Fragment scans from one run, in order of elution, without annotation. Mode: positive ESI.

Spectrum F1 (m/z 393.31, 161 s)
56.9663 <58> | 69.0352 <12> | 75.0278 <10> | 84.9614 <12> | 85.0302 <12> | 98.9771 <100> | 110.9774 <32> | 114.0937 <9> | 114.9729 <7> | 124.9936 <16> | 143.0206 <13> | 149.0254 <46> | 150.0289 <13> | 158.9987 <11> | 167.0887 <8> | 171.1017 <13> | 213.0770 <10> | 243.2849 <9>

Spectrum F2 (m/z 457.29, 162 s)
56.9663 <52> | 69.0351 <11> | 72.8782 <10> | 75.0280 <7> | 85.0305 <9> | 89.9720 <8> | 97.0305 <8> | 98.9772 <100> | 104.1090 <8> | 110.9768 <13> | 116.9880 <7> | 124.9934 <7> | 133.0024 <7> | 143.0034 <13> | 158.9986 <16> | 181.0517 <9> | 186.9933 <10> | 455.4770 <12>

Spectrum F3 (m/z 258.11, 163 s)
56.9664 <29> | 57.0350 <5> | 57.0713 <5> | 60.0825 <9> | 69.0350 <6> | 75.0278 <6> | 84.9614 <28> | 85.0300 <10> | 86.0982 <17> | 97.0306 <4> | 98.9771 <23> | 104.1088 <100> | 110.9773 <5> | 125.0013 <17> | 143.0206 <5> | 149.0472 <3> | 158.9987 <5> | 258.1129 <18>

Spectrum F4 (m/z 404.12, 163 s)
56.9663 <10> | 98.9773 <14> | 113.8737 <2> | 149.0468 <100> | 150.0466 <30> | 151.0260 <54> | 151.0432 <23> | 152.0269 <13> | 153.0231 <13> | 167.0575 <10> | 167.0725 <3> | 168.0594 <3> | 169.0374 <9> | 349.8338 <3> | 360.2407 <34> | 361.2430 <41> | 362.2403 <15>

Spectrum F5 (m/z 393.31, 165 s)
56.9664 <58> | 69.0350 <9> | 75.0276 <8> | 84.9612 <27> | 85.0298 <7> | 89.9786 <6> | 97.0303 <7> | 98.9772 <100> | 101.0101 <7> | 102.9610 <6> | 110.9772 <13> | 143.0208 <7> | 149.0255 <27> | 150.0290 <11> | 153.0215 <6> | 154.9346 <6> | 162.1168 <6> | 171.1011 <11>

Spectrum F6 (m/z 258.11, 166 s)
56.9664 <54> | 60.0823 <5> | 69.0351 <6> | 73.0300 <15> | 75.0276 <7> | 84.9615 <56> | 85.0301 <12> | 86.0981 <19> | 97.0301 <7> | 98.9772 <52> | 104.1089 <100> | 110.9773 <11> | 112.9926 <5> | 116.9877 <5> | 124.9930 <5> | 125.0017 <16> | 143.0206 <7> | 258.1136 <20>

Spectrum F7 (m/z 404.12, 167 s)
56.9664 <9> | 75.0277 <3> | 84.9613 <3> | 98.9771 <18> | 149.0468 <100> | 150.0465 <37> | 151.0265 <47> | 151.0442 <20> | 152.0257 <16> | 153.0232 <8> | 167.0578 <9> | 167.0721 <3> | 168.0569 <4> | 169.0374 <8> | 170.0381 <3> | 360.2408 <27> | 361.2430 <42> | 362.2402 <17>

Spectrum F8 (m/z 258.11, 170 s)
56.9664 <70> | 57.0713 <14> | 60.0825 <6> | 69.0352 <6> | 73.0301 <6> | 75.0277 <15> | 84.9615 <100> | 85.0301 <16> | 86.0982 <16> | 98.9772 <46> | 104.1087 <93> | 110.9777 <11> | 116.9875 <5> | 125.0017 <14> | 149.0471 <11> | 217.0781 <7> | 227.0625 <7> | 258.1135 <19>

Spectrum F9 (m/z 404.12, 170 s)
56.9664 <10> | 73.0483 <2> | 75.0277 <5> | 84.9614 <6> | 98.9772 <10> | 149.0467 <100> | 150.0466 <27> | 151.0260 <59> | 151.0428 <16> | 152.0253 <17> | 153.0225 <9> | 167.0579 <11> | 169.0371 <10> | 360.2412 <36> | 361.2430 <33> | 362.2405 <11>

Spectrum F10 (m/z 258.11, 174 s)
56.9664 <64> | 57.0714 <6> | 69.0351 <7> | 75.0278 <21> | 84.9614 <100> | 85.0302 <13> | 86.0980 <12> | 97.0302 <4> | 98.9771 <37> | 104.1089 <64> | 110.9774 <6> | 125.0017 <7> | 131.0400 <5> | 149.0473 <5> | 158.9987 <6> | 194.8962 <4> | 227.0619 <7> | 258.1137 <13>

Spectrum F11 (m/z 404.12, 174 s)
56.9662 <6> | 73.0483 <2> | 75.0276 <4> | 84.9613 <4> | 98.9770 <8> | 149.0468 <100> | 150.0465 <28> | 151.0262 <55> | 151.0439 <18> | 152.0257 <15> | 153.0229 <10> | 167.0574 <14> | 169.0368 <10> | 360.2414 <31> | 361.2433 <33> | 362.2419 <15>

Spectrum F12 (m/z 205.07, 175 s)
56.9663 <48> | 57.0714 <25> | 68.9837 <6> | 84.9615 <49> | 86.9945 <7> | 87.0126 <7> | 98.9771 <45> | 110.9774 <10> | 140.9876 <6> | 144.9836 <9> | 149.0252 <100> | 150.0286 <10> | 172.9782 <7> | 173.0322 <7> | 177.0826 <6> | 187.0838 <9> | 194.1532 <7> | 205.0714 <49>

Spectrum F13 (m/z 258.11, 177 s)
56.9664 <56> | 57.0714 <6> | 65.0103 <5> | 69.0351 <8> | 72.8809 <5> | 73.0301 <6> | 75.0277 <10> | 84.9614 <100> | 89.9760 <5> | 91.0560 <6> | 97.0301 <6> | 98.9773 <32> | 104.1087 <37> | 110.9770 <5> | 131.0394 <6> | 149.0461 <6> | 171.1769 <6> | 179.0028 <6>

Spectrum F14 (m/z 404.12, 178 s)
56.9663 <6> | 75.0276 <3> | 84.9615 <2> | 98.9770 <9> | 149.0467 <100> | 150.0468 <29> | 151.0260 <43> | 151.0428 <13> | 152.0266 <10> | 153.0231 <3> | 167.0577 <10> | 167.0715 <2> | 168.0570 <3> | 169.0374 <11> | 360.2419 <30> | 361.2433 <39> | 362.2395 <13>

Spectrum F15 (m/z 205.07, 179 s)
56.9662 <51> | 57.0714 <16> | 61.0067 <6> | 83.9620 <6> | 84.9613 <37> | 98.0763 <7> | 98.9770 <30> | 121.0301 <9> | 136.9328 <33> | 137.1721 <7> | 139.0149 <8> | 144.9828 <9> | 149.0251 <100> | 154.9440 <30> | 163.0666 <8> | 172.9776 <11> | 177.0807 <7> | 205.0714 <30>

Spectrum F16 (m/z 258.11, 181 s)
56.9664 <61> | 57.0713 <8> | 69.0350 <9> | 73.0298 <6> | 75.0277 <25> | 81.0717 <5> | 84.9615 <100> | 85.0300 <8> | 86.0983 <8> | 98.9771 <40> | 104.1089 <54> | 125.0017 <8> | 136.9329 <23> | 149.0473 <5> | 154.9440 <24> | 172.9543 <5> | 179.0049 <8> | 189.0826 <15>

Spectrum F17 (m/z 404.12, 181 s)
56.9662 <4> | 84.9614 <3> | 98.9770 <2> | 113.8764 <3> | 149.0469 <100> | 150.0465 <32> | 151.0260 <39> | 151.0433 <14> | 152.0256 <15> | 153.0235 <9> | 167.0575 <11> | 168.0574 <4> | 169.0371 <9> | 269.0793 <2> | 360.2414 <38> | 361.2433 <38> | 362.2415 <15>

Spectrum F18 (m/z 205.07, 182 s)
56.9664 <46> | 57.0714 <19> | 84.9616 <27> | 87.0127 <5> | 98.9771 <23> | 110.9773 <6> | 121.0303 <8> | 127.0087 <5> | 129.0239 <4> | 136.9329 <100> | 149.0253 <67> | 154.9437 <69> | 158.9980 <4> | 168.9598 <4> | 172.9548 <21> | 172.9776 <7> | 190.9898 <5> | 205.0721 <17>

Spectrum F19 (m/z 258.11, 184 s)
56.9664 <58> | 57.0714 <7> | 59.0507 <9> | 75.0276 <23> | 84.9615 <100> | 85.0301 <11> | 86.0981 <19> | 98.9773 <29> | 98.9860 <8> | 104.1088 <61> | 125.0019 <11> | 136.9331 <62> | 149.0468 <7> | 154.9438 <60> | 172.9554 <20> | 179.0044 <9> | 189.0825 <10> | 217.0784 <7>

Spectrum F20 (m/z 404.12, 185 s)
56.9661 <8> | 73.0483 <3> | 84.9612 <3> | 136.9337 <3> | 149.0467 <100> | 150.0464 <35> | 151.0260 <45> | 151.0429 <19> | 152.0254 <16> | 153.0232 <8> | 154.9439 <3> | 167.0578 <17> | 169.0369 <7> | 169.0546 <2> | 271.0277 <2> | 360.2417 <30> | 361.2430 <40> | 362.2403 <14>

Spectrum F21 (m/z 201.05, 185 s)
56.9663 <11> | 64.9291 <6> | 67.8863 <6> | 72.8807 <9> | 84.9323 <8> | 84.9615 <15> | 88.9708 <6> | 89.9743 <8> | 98.9778 <10> | 113.8774 <6> | 118.9224 <8> | 136.9332 <100> | 154.9438 <55>

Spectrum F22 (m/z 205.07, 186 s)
56.9664 <21> | 57.0713 <7> | 72.8785 <2> | 84.9615 <12> | 98.9772 <11> | 110.9770 <3> | 113.8713 <2> | 118.9225 <7> | 121.0303 <3> | 127.0087 <2> | 136.9329 <100> | 149.0251 <33> | 150.0288 <2> | 154.9435 <60> | 168.9588 <3> | 172.9547 <13> | 186.9708 <3> | 205.0725 <7>

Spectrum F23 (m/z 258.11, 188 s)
55.0556 <7> | 56.9664 <66> | 57.0713 <9> | 59.0506 <9> | 75.0276 <30> | 82.0668 <18> | 84.9615 <100> | 85.0301 <21> | 86.0983 <9> | 98.9773 <33> | 98.9862 <10> | 104.1087 <84> | 128.0726 <19> | 136.9329 <67> | 149.0473 <10> | 154.9439 <84> | 172.9546 <20> | 189.0827 <10>

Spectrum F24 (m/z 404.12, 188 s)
56.9663 <3> | 73.0485 <2> | 75.0276 <4> | 84.9613 <3> | 89.9755 <2> | 136.9330 <2> | 149.0468 <100> | 150.0465 <34> | 151.0260 <54> | 151.0433 <18> | 152.0258 <15> | 153.0226 <9> | 154.9438 <4> | 167.0575 <13> | 169.0366 <11> | 360.2413 <24> | 361.2430 <29> | 362.2410 <12>

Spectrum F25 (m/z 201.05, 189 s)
56.9663 <7> | 84.9614 <8> | 89.9770 <5> | 98.9768 <4> | 118.9220 <7> | 136.9330 <100> | 145.0365 <16> | 154.9439 <40> | 162.9310 <4> | 172.9550 <6>

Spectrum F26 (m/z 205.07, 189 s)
56.9663 <22> | 57.0713 <10> | 68.9838 <2> | 84.9615 <22> | 86.0160 <2> | 87.0124 <3> | 98.9770 <10> | 110.9778 <2> | 118.9225 <4> | 121.0302 <4> | 136.9328 <100> | 149.0251 <47> | 154.9436 <85> | 168.9594 <8> | 172.9544 <19> | 172.9772 <3> | 186.9701 <3> | 205.0720 <8>

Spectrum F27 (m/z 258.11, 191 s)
55.0556 <9> | 56.9664 <67> | 59.0506 <11> | 75.0276 <31> | 82.0668 <51> | 84.9614 <100> | 85.0300 <49> | 86.0983 <9> | 98.9771 <32> | 104.1088 <60> | 125.0019 <11> | 128.0727 <60> | 136.9330 <63> | 149.0472 <9> | 154.9435 <82> | 172.9547 <26> | 212.0950 <23> | 217.0777 <10>

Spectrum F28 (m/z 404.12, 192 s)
56.9663 <3> | 73.0482 <2> | 75.0279 <3> | 136.9341 <3> | 149.0467 <100> | 150.0464 <32> | 151.0259 <51> | 151.0433 <17> | 152.0256 <15> | 153.0234 <7> | 167.0575 <12> | 168.0573 <3> | 169.0368 <10> | 170.0382 <2> | 171.0341 <2> | 360.2408 <25> | 361.2422 <32> | 362.2419 <8>

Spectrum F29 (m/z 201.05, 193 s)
56.9664 <10> | 77.9612 <5> | 84.9618 <6> | 89.9762 <8> | 98.9772 <10> | 113.8756 <11> | 118.9216 <8> | 136.9330 <100> | 154.9433 <56> | 169.0213 <7> | 194.8729 <7>

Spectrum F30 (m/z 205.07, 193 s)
56.9663 <12> | 57.0713 <12> | 84.9614 <21> | 89.9747 <2> | 96.9648 <2> | 98.9772 <5> | 106.8739 <2> | 110.9769 <2> | 121.0305 <3> | 127.0089 <3> | 136.9330 <100> | 145.0187 <3> | 149.0252 <50> | 154.9434 <71> | 168.9599 <4> | 172.9545 <14> | 193.9871 <2> | 205.0731 <3>

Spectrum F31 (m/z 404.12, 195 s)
56.9662 <3> | 75.0277 <2> | 84.9615 <4> | 136.9325 <2> | 149.0468 <100> | 150.0467 <27> | 151.0261 <46> | 151.0431 <14> | 152.0253 <11> | 153.0230 <10> | 154.9437 <3> | 167.0572 <12> | 168.0586 <3> | 169.0369 <8> | 360.2409 <27> | 361.2426 <34> | 362.2399 <12>

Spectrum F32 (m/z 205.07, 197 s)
56.9664 <40> | 57.0715 <17> | 84.9614 <34> | 85.0151 <5> | 87.0127 <4> | 98.9770 <12> | 121.0302 <10> | 136.9329 <100> | 149.0252 <79> | 150.0288 <5> | 154.9436 <96> | 168.9597 <9> | 168.9827 <4> | 172.9547 <29> | 172.9779 <4> | 186.9717 <6> | 187.0841 <4> | 205.0728 <14>

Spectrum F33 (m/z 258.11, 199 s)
55.0557 <19> | 56.9664 <57> | 57.0713 <8> | 59.0507 <9> | 75.0277 <25> | 82.0668 <79> | 84.9615 <100> | 85.0301 <63> | 86.0984 <7> | 98.9770 <29> | 104.1087 <48> | 128.0725 <81> | 136.9333 <26> | 148.0773 <7> | 149.0470 <7> | 154.9440 <29> | 179.0039 <7> | 212.0939 <32>

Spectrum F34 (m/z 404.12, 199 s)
56.9664 <4> | 57.0715 <3> | 84.9614 <4> | 113.8740 <4> | 149.0469 <100> | 150.0463 <27> | 151.0262 <57> | 151.0439 <13> | 152.0265 <14> | 153.0232 <5> | 167.0582 <14> | 168.0571 <3> | 169.0375 <11> | 169.0543 <2> | 360.2415 <38> | 361.2426 <29> | 362.2443 <12> | 400.3505 <3>

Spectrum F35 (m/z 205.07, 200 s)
56.9664 <45> | 57.0714 <14> | 84.9615 <57> | 98.9772 <22> | 136.9328 <91> | 145.0190 <7> | 149.0253 <100> | 154.9432 <57> | 172.9546 <8> | 172.9784 <7> | 205.0724 <10>

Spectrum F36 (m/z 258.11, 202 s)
55.0557 <11> | 56.9665 <60> | 57.0351 <10> | 75.0278 <35> | 82.0669 <68> | 84.9616 <100> | 85.0303 <56> | 93.0393 <7> | 98.9773 <13> | 104.1087 <49> | 128.0725 <65> | 131.0402 <11> | 136.9326 <8> | 148.0778 <8> | 149.0475 <8> | 171.0722 <8> | 180.9501 <10> | 212.0948 <32>

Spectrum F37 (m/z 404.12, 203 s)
56.9664 <5> | 84.9615 <5> | 110.8726 <2> | 149.0468 <100> | 150.0466 <33> | 151.0262 <50> | 151.0431 <23> | 152.0254 <17> | 153.0236 <9> | 158.9299 <2> | 167.0580 <14> | 169.0376 <9> | 170.0381 <3> | 267.8021 <2> | 338.6514 <3> | 360.2421 <24> | 361.2434 <38> | 362.2424 <13>

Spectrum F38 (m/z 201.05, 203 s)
56.9664 <60> | 57.0715 <18> | 68.9837 <12> | 69.0352 <12> | 75.0276 <14> | 81.0715 <13> | 84.9613 <41> | 88.0775 <26> | 97.0303 <12> | 98.9772 <55> | 102.0933 <24> | 117.0417 <24> | 127.0262 <22> | 136.9329 <87> | 145.0366 <54> | 154.9436 <100> | 168.9830 <24> | 172.9551 <31>

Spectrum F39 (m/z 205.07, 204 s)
56.9664 <59> | 57.0714 <17> | 59.0712 <6> | 64.9304 <5> | 84.9615 <48> | 98.9771 <9> | 113.0107 <10> | 118.9223 <7> | 121.0300 <10> | 136.9331 <80> | 149.0251 <100> | 154.9440 <16> | 187.0850 <8> | 191.9479 <6> | 205.0732 <11>

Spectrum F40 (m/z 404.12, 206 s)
51.0220 <2> | 56.9663 <5> | 84.9613 <3> | 98.9863 <2> | 136.9333 <3> | 149.0469 <100> | 150.0464 <28> | 151.0262 <42> | 151.0436 <19> | 152.0271 <10> | 153.0229 <4> | 167.0580 <11> | 168.0580 <2> | 169.0374 <12> | 293.2944 <2> | 360.2414 <26> | 361.2434 <33> | 362.2419 <14>

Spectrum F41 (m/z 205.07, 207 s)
56.9664 <33> | 57.0713 <21> | 65.0401 <4> | 70.9817 <4> | 84.9614 <28> | 89.9755 <4> | 95.0194 <3> | 98.9769 <13> | 100.0292 <3> | 113.0103 <5> | 121.0304 <7> | 122.0592 <4> | 127.0082 <4> | 136.9330 <23> | 149.0251 <100> | 154.9440 <16> | 168.9830 <5>

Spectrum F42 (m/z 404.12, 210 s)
56.9662 <5> | 84.9611 <4> | 113.8730 <3> | 136.9330 <5> | 149.0467 <100> | 150.0467 <35> | 151.0261 <53> | 151.0427 <20> | 152.0274 <10> | 153.0227 <9> | 154.9436 <4> | 167.0578 <15> | 169.0369 <11> | 178.9431 <4> | 238.9660 <3> | 360.2405 <34> | 361.2426 <36> | 362.2407 <13>

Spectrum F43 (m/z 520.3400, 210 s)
69.0350 <10> | 73.0483 <8> | 75.0276 <3> | 81.0352 <15> | 85.0302 <14> | 97.0301 <13> | 98.9859 <100> | 99.0456 <3> | 109.0301 <22> | 127.0407 <28> | 136.9336 <4> | 149.0476 <3> | 178.9447 <3> | 196.9540 <3> | 207.0081 <8> | 243.0280 <18> | 281.0534 <4> | 316.9968 <3>

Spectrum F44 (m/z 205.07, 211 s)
56.9665 <37> | 57.0713 <26> | 81.0168 <4> | 81.0713 <4> | 84.9613 <28> | 87.9701 <4> | 89.9755 <4> | 98.9770 <6> | 113.0098 <8> | 121.0305 <11> | 136.9330 <25> | 149.0251 <100> | 154.9437 <26> | 187.0116 <18> | 187.0840 <5> | 196.9678 <5> | 205.0726 <7>

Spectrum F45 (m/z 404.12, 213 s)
97.0302 <3> | 98.9858 <3> | 136.9335 <7> | 149.0469 <100> | 150.0467 <30> | 151.0262 <43> | 151.0434 <15> | 152.0256 <11> | 153.0231 <3> | 154.9439 <4> | 167.0575 <11> | 169.0368 <10> | 178.9438 <4> | 196.9546 <4> | 360.2418 <33> | 361.2434 <37> | 362.2415 <14>

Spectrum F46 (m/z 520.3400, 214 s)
69.0351 <14> | 73.0483 <8> | 81.0351 <11> | 85.0303 <18> | 97.0302 <20> | 98.9859 <100> | 99.0457 <2> | 109.0302 <18> | 127.0409 <23> | 136.9328 <3> | 149.0467 <5> | 207.0080 <6> | 243.0293 <26>

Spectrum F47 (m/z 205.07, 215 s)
56.9663 <32> | 57.0714 <26> | 64.9746 <6> | 72.8796 <6> | 84.9613 <13> | 89.9742 <6> | 120.9453 <5> | 121.0304 <9> | 123.9582 <5> | 136.9330 <24> | 149.0251 <100> | 150.9842 <5> | 154.9441 <11> | 193.8675 <7>

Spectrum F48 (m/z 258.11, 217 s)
56.9665 <52> | 69.0351 <13> | 75.0277 <35> | 84.9615 <90> | 85.0302 <14> | 86.0981 <11> | 98.9772 <27> | 98.9861 <14> | 104.1088 <100> | 113.8765 <11> | 125.0018 <12> | 128.0725 <13> | 136.9330 <47> | 149.0476 <26> | 154.9441 <36> | 170.9163 <11> | 178.9440 <52> | 196.9543 <46>

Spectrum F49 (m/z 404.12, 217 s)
69.0352 <4> | 73.0484 <4> | 98.9858 <8> | 136.9330 <8> | 149.0468 <100> | 150.0464 <36> | 151.0260 <58> | 151.0434 <20> | 152.0263 <16> | 153.0230 <10> | 154.9435 <9> | 167.0576 <11> | 169.0370 <8> | 178.9438 <4> | 196.9543 <4> | 360.2421 <29> | 361.2432 <41> | 362.2391 <16>

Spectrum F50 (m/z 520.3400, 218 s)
69.0352 <16> | 73.0483 <7> | 81.0352 <13> | 85.0299 <14> | 97.0301 <24> | 98.9859 <100> | 99.0457 <3> | 109.0302 <19> | 127.0406 <21> | 136.9330 <6> | 149.0472 <6> | 154.9435 <2> | 178.9441 <2> | 207.0084 <3> | 243.0289 <37> | 261.0406 <2> | 281.0543 <3> | 478.0563 <2>

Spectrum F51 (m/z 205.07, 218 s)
51.9169 <6> | 57.0714 <11> | 89.9769 <11> | 113.8768 <11> | 121.0280 <9> | 136.9329 <13> | 149.0254 <100>

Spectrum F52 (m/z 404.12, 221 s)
56.9663 <3> | 69.0351 <2> | 73.0484 <2> | 98.9859 <2> | 136.9329 <4> | 149.0468 <100> | 150.0467 <25> | 151.0262 <51> | 151.0430 <15> | 152.0266 <11> | 153.0226 <3> | 167.0575 <11> | 168.0578 <2> | 169.0370 <11> | 169.0535 <3> | 360.2408 <34> | 361.2427 <28> | 362.2402 <15>

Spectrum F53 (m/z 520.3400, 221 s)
53.8953 <3> | 69.0350 <21> | 72.8795 <5> | 73.0483 <10> | 81.0352 <5> | 85.0299 <7> | 97.0301 <25> | 98.9858 <100> | 109.0299 <10> | 112.8792 <5> | 127.0410 <9> | 136.9327 <6> | 149.0469 <17> | 243.0291 <30> | 401.3079 <5> | 455.4988 <5>

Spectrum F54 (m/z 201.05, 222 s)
55.0557 <38> | 56.9662 <100> | 57.0713 <45> | 67.0557 <48> | 69.0713 <100> | 71.0509 <20> | 74.0617 <46> | 75.0276 <26> | 81.0715 <79> | 84.9617 <22> | 88.0774 <94> | 98.9859 <39> | 101.0614 <21> | 102.0932 <38> | 111.0462 <24> | 113.8759 <26> | 136.9332 <40> | 154.9443 <45>

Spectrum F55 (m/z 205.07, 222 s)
56.9662 <7> | 57.0714 <12> | 74.9325 <5> | 89.9737 <8> | 113.8748 <6> | 121.0301 <18> | 136.9327 <7> | 138.0565 <7> | 149.0253 <100> | 205.0709 <8>

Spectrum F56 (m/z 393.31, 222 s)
56.0508 <5> | 60.0459 <5> | 72.8782 <5> | 74.0618 <10> | 86.0617 <24> | 102.0571 <5> | 109.9832 <4> | 113.8740 <5> | 114.0570 <7> | 132.0675 <100> | 160.0625 <71> | 261.1113 <32> | 273.9395 <5>

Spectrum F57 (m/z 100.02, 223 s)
53.0399 <16> | 55.0192 <7> | 55.0558 <100> | 56.0510 <4> | 57.0349 <4> | 58.0302 <15> | 58.0666 <15> | 59.0508 <28> | 69.0353 <28> | 71.0507 <22> | 73.0663 <4> | 79.0559 <27> | 80.0592 <5> | 81.0716 <89> | 82.0749 <16> | 83.0508 <76> | 83.0872 <38> | 98.0614 <4>

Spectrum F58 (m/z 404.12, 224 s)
73.0483 <3> | 149.0467 <100> | 150.0463 <28> | 151.0260 <65> | 151.0428 <14> | 152.0260 <14> | 153.0225 <6> | 167.0577 <11> | 168.0569 <4> | 169.0366 <14> | 170.0370 <2> | 360.2418 <34> | 360.8360 <2> | 361.2434 <39> | 362.2404 <12>

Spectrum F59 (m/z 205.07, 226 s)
56.9663 <8> | 57.0713 <27> | 72.9395 <5> | 89.9757 <7> | 113.8741 <8> | 136.9332 <5> | 149.0253 <100> | 205.0715 <12>

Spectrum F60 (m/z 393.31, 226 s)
56.0509 <16> | 60.0457 <4> | 72.8794 <4> | 74.0617 <21> | 86.0617 <28> | 88.0408 <5> | 102.0565 <5> | 106.9484 <3> | 114.0567 <12> | 132.0674 <100> | 134.1203 <3> | 160.0625 <91> | 164.0712 <3> | 261.1110 <28> | 300.9991 <4> | 351.2596 <3> | 362.2762 <3> | 362.8070 <3>

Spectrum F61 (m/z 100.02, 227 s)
55.0558 <100> | 58.0305 <12> | 58.0666 <15> | 59.0507 <21> | 69.0350 <10> | 71.0510 <13> | 79.0560 <21> | 81.0716 <90> | 83.0509 <57> | 83.0872 <27>

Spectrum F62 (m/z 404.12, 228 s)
72.8809 <3> | 89.9733 <2> | 97.0299 <3> | 133.0164 <3> | 149.0467 <100> | 150.0469 <30> | 151.0260 <45> | 151.0431 <19> | 152.0269 <16> | 153.0234 <5> | 166.9130 <3> | 167.0577 <11> | 169.0368 <10> | 170.0377 <3> | 187.2375 <3> | 360.2408 <34> | 361.2435 <38> | 362.2428 <15>

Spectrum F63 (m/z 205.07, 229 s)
57.0714 <19> | 72.8798 <4> | 113.8774 <5> | 121.0305 <18> | 149.0253 <100>

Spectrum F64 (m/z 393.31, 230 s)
52.0098 <4> | 56.0511 <7> | 60.0461 <5> | 72.8774 <5> | 74.0617 <8> | 81.0176 <4> | 81.0257 <4> | 86.0618 <30> | 88.0410 <5> | 102.0570 <7> | 114.0571 <9> | 132.0674 <86> | 160.0626 <100> | 194.0477 <5> | 249.1503 <5> | 261.1100 <54>

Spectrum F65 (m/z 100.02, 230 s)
53.0400 <9> | 55.0558 <100> | 57.0352 <6> | 58.0303 <6> | 58.0666 <13> | 59.0506 <31> | 69.0350 <8> | 71.0508 <30> | 79.0559 <15> | 80.9310 <7> | 81.0715 <72> | 83.0508 <86> | 83.0873 <32>

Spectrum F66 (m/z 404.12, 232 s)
75.0277 <3> | 96.8843 <3> | 113.8741 <3> | 149.0468 <100> | 150.0462 <31> | 151.0262 <49> | 151.0443 <17> | 152.0265 <18> | 167.0579 <17> | 168.0583 <4> | 169.0369 <13> | 297.9931 <3> | 299.6961 <3> | 346.7970 <4> | 352.0371 <4> | 360.2432 <19> | 361.2442 <31> | 362.2426 <13>

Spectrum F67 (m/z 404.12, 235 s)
73.0485 <4> | 75.0277 <5> | 89.9723 <3> | 108.0280 <3> | 113.8750 <3> | 141.1800 <3> | 149.0468 <100> | 150.0462 <26> | 151.0260 <75> | 151.0439 <16> | 152.0271 <18> | 153.0228 <7> | 167.0576 <7> | 169.0367 <13> | 357.0898 <4> | 360.2405 <29> | 361.2431 <44> | 362.2417 <17>

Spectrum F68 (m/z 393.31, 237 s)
56.0510 <6> | 74.0618 <6> | 86.0619 <23> | 88.0411 <5> | 89.9696 <5> | 89.9755 <8> | 102.0571 <7> | 113.8781 <7> | 114.0569 <6> | 132.0676 <79> | 135.9490 <5> | 160.0625 <100> | 184.1100 <6> | 254.0590 <5> | 261.1112 <44> | 279.0409 <6> | 354.7267 <6>

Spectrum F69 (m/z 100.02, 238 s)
55.0557 <100> | 58.0302 <12> | 69.0353 <18> | 72.8803 <16> | 79.0558 <16> | 81.0715 <100> | 83.0507 <72> | 83.0872 <23>

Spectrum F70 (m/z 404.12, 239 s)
56.9662 <2> | 74.0525 <3> | 75.0276 <4> | 89.9752 <3> | 149.0466 <100> | 150.0462 <36> | 151.0261 <64> | 152.0266 <18> | 153.0232 <7> | 167.0576 <18> | 168.0572 <3> | 169.0372 <13> | 169.0537 <3> | 191.7913 <3> | 360.2421 <35> | 361.2412 <35> | 362.2410 <11>

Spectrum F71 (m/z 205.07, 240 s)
56.9660 <6> | 57.0443 <3> | 57.0713 <18> | 63.9750 <4> | 65.0401 <5> | 67.0448 <3> | 104.9076 <4> | 105.0790 <4> | 113.8703 <5> | 121.0298 <15> | 136.9325 <6> | 149.0252 <100>

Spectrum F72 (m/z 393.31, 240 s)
56.0510 <7> | 72.8786 <4> | 74.0618 <8> | 86.0619 <21> | 89.9736 <4> | 113.8725 <4> | 114.0573 <5> | 132.0675 <79> | 160.0625 <100> | 183.9075 <4> | 207.8025 <4> | 261.1099 <37>

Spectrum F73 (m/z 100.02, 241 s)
53.0400 <10> | 55.0192 <3> | 55.0558 <100> | 57.0349 <8> | 58.0302 <5> | 58.0665 <12> | 59.0508 <29> | 69.0350 <9> | 71.0510 <16> | 73.0664 <2> | 79.0560 <20> | 80.0592 <3> | 81.0715 <72> | 82.0668 <2> | 82.0749 <12> | 83.0508 <84> | 83.0873 <53> | 86.9945 <3>

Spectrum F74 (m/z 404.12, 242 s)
72.8786 <5> | 73.0485 <4> | 81.0611 <4> | 149.0467 <100> | 150.0473 <27> | 151.0262 <62> | 151.0438 <12> | 152.0264 <16> | 153.0231 <6> | 167.0574 <7> | 168.0591 <4> | 169.0371 <6> | 207.1479 <4> | 223.8910 <4> | 295.8879 <3> | 360.2395 <33> | 361.2439 <31> | 362.2415 <6>

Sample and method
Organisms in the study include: Bacteria, Fungi
Mass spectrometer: Q Exactive Plus
Run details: setting: high humidity chamber (94% relative humidity); material: building material coupon swab
Data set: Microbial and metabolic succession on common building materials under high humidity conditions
